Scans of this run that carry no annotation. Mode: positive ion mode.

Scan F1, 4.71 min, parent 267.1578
strong (>30%): 91.0531 163.0252 215.0208 228.0628 245.0032
medium (5-30%): 125.1289

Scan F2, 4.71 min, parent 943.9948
strong (>30%): 943.9999
medium (5-30%): 234.0764 319.9335 325.0071 337.1993 365.1272 433.1136 436.8527 465.2576 475.0430 499.0259 536.7949 626.0731 633.2919 646.2739 670.8480 701.1437 750.9941

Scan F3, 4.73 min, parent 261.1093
strong (>30%): 261.1071
weak (<5%): 204.0629

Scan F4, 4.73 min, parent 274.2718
strong (>30%): 274.2693
medium (5-30%): 200.0341 217.0238 229.9850 256.2491

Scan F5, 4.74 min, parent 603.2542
strong (>30%): 365.1326
medium (5-30%): 215.0280 261.0988 287.1253 291.0384 313.0569 321.9452 337.1085 338.1342 338.1973 341.2203 351.9902 365.0422 366.1300 397.1728 407.0573 408.0600 409.0488

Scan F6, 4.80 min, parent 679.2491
strong (>30%): 337.1010 365.1354
medium (5-30%): 338.1029 366.1382

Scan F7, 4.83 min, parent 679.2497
strong (>30%): 337.1038 365.1349
medium (5-30%): 338.1067 366.1358

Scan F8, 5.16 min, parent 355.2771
strong (>30%): 264.9964 286.1725 297.1561 298.2032
medium (5-30%): 274.2762

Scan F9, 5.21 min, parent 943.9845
strong (>30%): 247.0889 257.0197 272.9680 337.0744 337.1185 338.1154 359.0212 365.1322 391.0956 393.0586 453.0265 464.6935 464.9955 468.9226 519.0779 734.9355 758.0023 941.4701

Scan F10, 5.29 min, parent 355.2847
strong (>30%): 164.0708 287.0500 291.2289 331.3051 353.1288 353.2502
medium (5-30%): 281.7354

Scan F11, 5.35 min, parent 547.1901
strong (>30%): 337.1019
medium (5-30%): 233.0792 234.0817 338.1062

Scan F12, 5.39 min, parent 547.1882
strong (>30%): 337.1029
medium (5-30%): 233.0807 338.1078
weak (<5%): 339.1137

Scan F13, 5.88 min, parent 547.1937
strong (>30%): 337.1006
medium (5-30%): 233.0772 338.1155

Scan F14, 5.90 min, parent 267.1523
strong (>30%): 167.0762 265.0054 265.1485
medium (5-30%): 256.2015

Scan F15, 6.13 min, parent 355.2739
strong (>30%): 355.2786
medium (5-30%): 113.0777 223.0187 223.0648 233.0817 237.2062 295.0487 296.2978 313.2126 331.3020 332.2051 332.2970 338.1841 339.2250 353.2267 353.2863
weak (<5%): 285.0410

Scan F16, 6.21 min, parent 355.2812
strong (>30%): 147.0644 163.0737 211.0810 271.0627 309.0854 314.2846 321.2372 331.2715 331.3058 332.2729 332.3131 349.2345 353.1903
medium (5-30%): 353.2628

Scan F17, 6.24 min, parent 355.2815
strong (>30%): 355.2800
medium (5-30%): 122.8864 259.1305 303.1711 331.2929 332.3066 337.1939

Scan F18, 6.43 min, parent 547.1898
strong (>30%): 337.1003
medium (5-30%): 233.0800 337.0085 338.1039 339.1135

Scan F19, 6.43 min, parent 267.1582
strong (>30%): 195.1655 205.7786 206.0236 209.0820 247.2428 250.1570

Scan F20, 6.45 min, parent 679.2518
strong (>30%): 337.1036 365.1348
medium (5-30%): 338.1093 366.1346
weak (<5%): 367.1497

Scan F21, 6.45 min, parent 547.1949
strong (>30%): 337.0983 338.1119
medium (5-30%): 233.0702 337.2059 339.1071 545.0568
weak (<5%): 202.8775 337.0389

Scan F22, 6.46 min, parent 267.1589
strong (>30%): 184.9915 185.1326 199.1734 250.0412 250.1553
medium (5-30%): 150.9830 166.1114

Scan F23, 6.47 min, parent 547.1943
strong (>30%): 337.1057
medium (5-30%): 233.0751 337.0298 338.1146
weak (<5%): 337.9826 460.9987

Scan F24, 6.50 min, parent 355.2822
strong (>30%): 355.2787
medium (5-30%): 105.0356 160.0052 267.1629 297.0519 300.2425 304.1616 313.2660 319.0597 331.0989 353.0753 353.2348

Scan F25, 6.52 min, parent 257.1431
strong (>30%): 257.1470
medium (5-30%): 117.0878 134.9291 165.0521
weak (<5%): 231.1010

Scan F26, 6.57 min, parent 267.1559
strong (>30%): 267.1532
medium (5-30%): 114.0975 189.1294 231.1427 249.1325

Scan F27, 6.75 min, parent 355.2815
strong (>30%): 331.3080 355.2793
medium (5-30%): 147.0862 163.0573 230.1421 253.2678 277.2138 293.9400 295.2820 313.2749 314.2837 331.2781 349.2263 353.0728

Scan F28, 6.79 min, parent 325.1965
strong (>30%): 325.1972
medium (5-30%): 167.1262 171.0907 267.0674 267.1714 267.2692 284.9344

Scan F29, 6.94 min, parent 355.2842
strong (>30%): 105.0323 331.3008 355.2791
medium (5-30%): 95.0157 131.0692 135.0717 255.1169 257.1172 279.2345 298.2617 331.2386 332.2455 332.2774 332.3028 332.3445 351.8868 353.1920 353.2699

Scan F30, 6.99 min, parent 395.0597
strong (>30%): 337.1071 338.1198
medium (5-30%): 313.2057 337.1876 339.1161 342.3052 353.2789

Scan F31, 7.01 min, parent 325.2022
strong (>30%): 325.1979
medium (5-30%): 143.1128 247.0962 247.2315 265.2536 266.2492 283.2551 323.1913

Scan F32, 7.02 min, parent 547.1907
strong (>30%): 337.1022
medium (5-30%): 233.0758 337.0488 338.1027 339.0995
weak (<5%): 234.0775 235.8837

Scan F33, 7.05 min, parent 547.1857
strong (>30%): 337.1017
medium (5-30%): 233.0773 304.1982 338.0969 339.1099

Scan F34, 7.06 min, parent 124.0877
strong (>30%): 124.0845
medium (5-30%): 79.4417 116.9698

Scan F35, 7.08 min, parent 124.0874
strong (>30%): 124.0862
medium (5-30%): 124.0509

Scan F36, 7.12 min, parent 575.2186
strong (>30%): 261.1065 337.0986 365.1327
medium (5-30%): 217.0567 233.0757 261.0386 265.1323 337.1548 338.0714 338.1126 339.0627 349.1878 365.0270 366.0633 366.1292 366.1511 367.1463 407.0475

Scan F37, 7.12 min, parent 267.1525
strong (>30%): 267.1513
medium (5-30%): 208.9514 245.9908 265.1443

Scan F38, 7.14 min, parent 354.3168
strong (>30%): 233.0334 331.3051 338.3432
medium (5-30%): 168.0487 215.0249 217.0723 222.0457 249.0330 295.2754 296.0144 303.2791 319.0360 331.2754 332.2772 349.2920

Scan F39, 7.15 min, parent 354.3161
strong (>30%): 93.0325 163.0698 209.0483 222.0492 290.9908 331.3094 332.2937 338.3376 354.3209
medium (5-30%): 129.8929 131.0976 149.1105 303.1728 314.2954 333.3218 334.3146 338.2967 349.3156

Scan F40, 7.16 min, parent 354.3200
strong (>30%): 331.3079
medium (5-30%): 95.0163 113.0817 121.0664 171.1103 193.1338 216.9225 263.1234 295.1591 311.2863 331.2613 332.3011 338.3435 352.0667 352.1998

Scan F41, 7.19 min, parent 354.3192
strong (>30%): 313.2887 331.3060 332.2917 354.3206
medium (5-30%): 95.0127 113.0755 118.0744 163.0602 163.0819 227.1570 277.0548 285.0895 313.2542 331.2237 332.2631 335.1775 349.3117 352.2115

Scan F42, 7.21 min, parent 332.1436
strong (>30%): 149.0569
medium (5-30%): 105.0393 148.9421 149.0329 150.0486 215.0182 239.2356 267.0589 313.2303 313.3008
weak (<5%): 305.2597

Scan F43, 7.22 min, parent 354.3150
strong (>30%): 331.2762 331.3041 333.2927 354.3165
medium (5-30%): 99.0647 127.0801 131.0788 143.0818 231.2150 262.8814 288.9184 296.2958 314.2894 332.2838 332.3118 335.9861 349.2720 350.2906

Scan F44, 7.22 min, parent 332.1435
strong (>30%): 149.0602
medium (5-30%): 184.1412 309.1399 309.2148 315.1083

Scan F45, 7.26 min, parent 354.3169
strong (>30%): 135.0813 197.0052 304.1800 313.2909 331.2990 333.0377 349.2973 352.2176
medium (5-30%): 233.0859 337.1857

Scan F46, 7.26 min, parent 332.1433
strong (>30%): 149.0611 150.0611
medium (5-30%): 105.0253 149.0221 165.0276 186.2113 189.9995 211.1120 243.2210 312.2334 315.1087

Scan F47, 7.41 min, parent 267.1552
strong (>30%): 267.1529
medium (5-30%): 135.0847 167.0890

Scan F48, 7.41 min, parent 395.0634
strong (>30%): 337.0978
medium (5-30%): 148.9648 157.9594 257.0738 271.1705 337.0641 338.0556 393.2999

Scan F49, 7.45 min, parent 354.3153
strong (>30%): 331.3031
medium (5-30%): 95.0112 131.0941 162.1044 212.8634 222.0267 236.9998 239.1861 313.2983 314.2974 331.2399 332.3176 333.2687 333.3103 337.2239 349.3224 350.3061 352.2090

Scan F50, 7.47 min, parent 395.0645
strong (>30%): 337.1044
medium (5-30%): 175.1415 206.8925 338.0887 340.9207 393.1874

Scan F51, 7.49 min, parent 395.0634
strong (>30%): 337.1001
medium (5-30%): 85.9569 219.0079 243.0307 311.2761 336.9147 337.0592 348.7869 372.1937 393.2149
weak (<5%): 393.3044

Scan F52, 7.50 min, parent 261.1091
strong (>30%): 261.1074
weak (<5%): 259.0702

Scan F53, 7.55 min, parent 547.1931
strong (>30%): 337.1009
medium (5-30%): 233.0716 338.1089
weak (<5%): 337.0329

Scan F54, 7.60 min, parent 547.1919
strong (>30%): 337.1030
medium (5-30%): 233.0779 234.0616 338.1023 339.1200 342.0276
weak (<5%): 261.0966 337.0315 338.0370 339.0886

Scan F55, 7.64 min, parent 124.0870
strong (>30%): 124.0884
medium (5-30%): 124.0331 124.0548 124.1196

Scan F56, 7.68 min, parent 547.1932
strong (>30%): 337.1041
medium (5-30%): 233.0461 233.0795 338.1104

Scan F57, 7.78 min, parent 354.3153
strong (>30%): 313.3097 331.3001
medium (5-30%): 111.0689 131.0773 222.0432 241.0663 252.2843 265.1552 275.2469 295.0218 295.1441 331.2209 332.3315 336.1296 343.9485 350.3047 352.1458 352.2132

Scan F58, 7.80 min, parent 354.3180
strong (>30%): 313.2939 331.3071 332.3035
medium (5-30%): 113.0125 135.0678 187.1031 202.0362 217.1177 222.0571 311.1859 315.2937 324.0192 332.2336 333.3105 339.2265 340.1424 349.2827 349.3141

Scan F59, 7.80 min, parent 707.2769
strong (>30%): 365.1357
medium (5-30%): 337.1017 366.1187 366.1469

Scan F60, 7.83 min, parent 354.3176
strong (>30%): 331.3077 332.3052 354.3149
medium (5-30%): 113.0774 127.0912 127.1497 184.8694 222.0545 299.1191 312.0329 313.2593 313.2947 314.2960 331.2427 332.2582 350.2787 350.3281 352.1114

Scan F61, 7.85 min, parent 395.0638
strong (>30%): 337.1036
medium (5-30%): 177.0043 189.0110 211.1045 331.8278 337.0711 337.2314 338.0759 338.1106 338.8808 367.2036

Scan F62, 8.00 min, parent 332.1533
strong (>30%): 149.0596 150.0569
medium (5-30%): 149.0280 151.0699 177.0558 313.3091 330.3419

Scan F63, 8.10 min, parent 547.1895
strong (>30%): 337.1025
medium (5-30%): 233.0605 233.0801 321.9312 338.0842 338.1108 457.2419

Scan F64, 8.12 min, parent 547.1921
strong (>30%): 337.1032
medium (5-30%): 233.0529 233.0729 337.0229 337.0507 338.1057
weak (<5%): 203.0342 337.7516

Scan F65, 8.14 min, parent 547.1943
strong (>30%): 233.0803 337.1036
medium (5-30%): 188.9267 233.0265 338.1067 339.0992
weak (<5%): 234.0678 340.2987 545.3663

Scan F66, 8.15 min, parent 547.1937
strong (>30%): 337.1019
medium (5-30%): 219.1799 233.0789 234.0722 283.2480 335.9687 338.0997 339.1015 367.1488
weak (<5%): 151.9646 305.1261 414.9944 511.7149

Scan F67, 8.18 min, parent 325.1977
strong (>30%): 325.1985
medium (5-30%): 249.2614 250.2477 265.2281 284.2508 285.2868 303.2821 323.3087

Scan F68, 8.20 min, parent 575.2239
strong (>30%): 337.0978 365.1322
medium (5-30%): 233.0815 234.0924 261.0789 261.1086 262.1160 263.1000 277.1476 336.9270 336.9525 338.1049 365.0784 366.0649 366.1276 367.1315 573.2847
weak (<5%): 338.0433

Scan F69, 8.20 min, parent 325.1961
strong (>30%): 325.1995
medium (5-30%): 148.0974 169.0991 267.2172 285.2749 323.1463

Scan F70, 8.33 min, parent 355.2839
strong (>30%): 170.9891 175.0082 209.1408

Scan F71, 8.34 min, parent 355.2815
strong (>30%): 355.2788
medium (5-30%): 95.0421 219.0566 222.0556 230.1394 241.0806 295.0941 353.2646
weak (<5%): 96.0227 310.3372 331.2995 350.9661

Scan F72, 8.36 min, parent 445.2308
strong (>30%): 445.2300
medium (5-30%): 132.1039 177.0359 233.0792 315.0754 390.1490 443.2884
weak (<5%): 297.2659

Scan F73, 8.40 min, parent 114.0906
strong (>30%): 114.0936
medium (5-30%): 113.0654 114.0321
weak (<5%): 113.3717

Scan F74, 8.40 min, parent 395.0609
strong (>30%): 337.1028 338.1100
medium (5-30%): 107.0843 121.1000 147.1203 161.1417 184.8864 315.3263 336.9994 341.4077 393.2629 393.2837

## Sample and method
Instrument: maXis
Run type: blank
Method: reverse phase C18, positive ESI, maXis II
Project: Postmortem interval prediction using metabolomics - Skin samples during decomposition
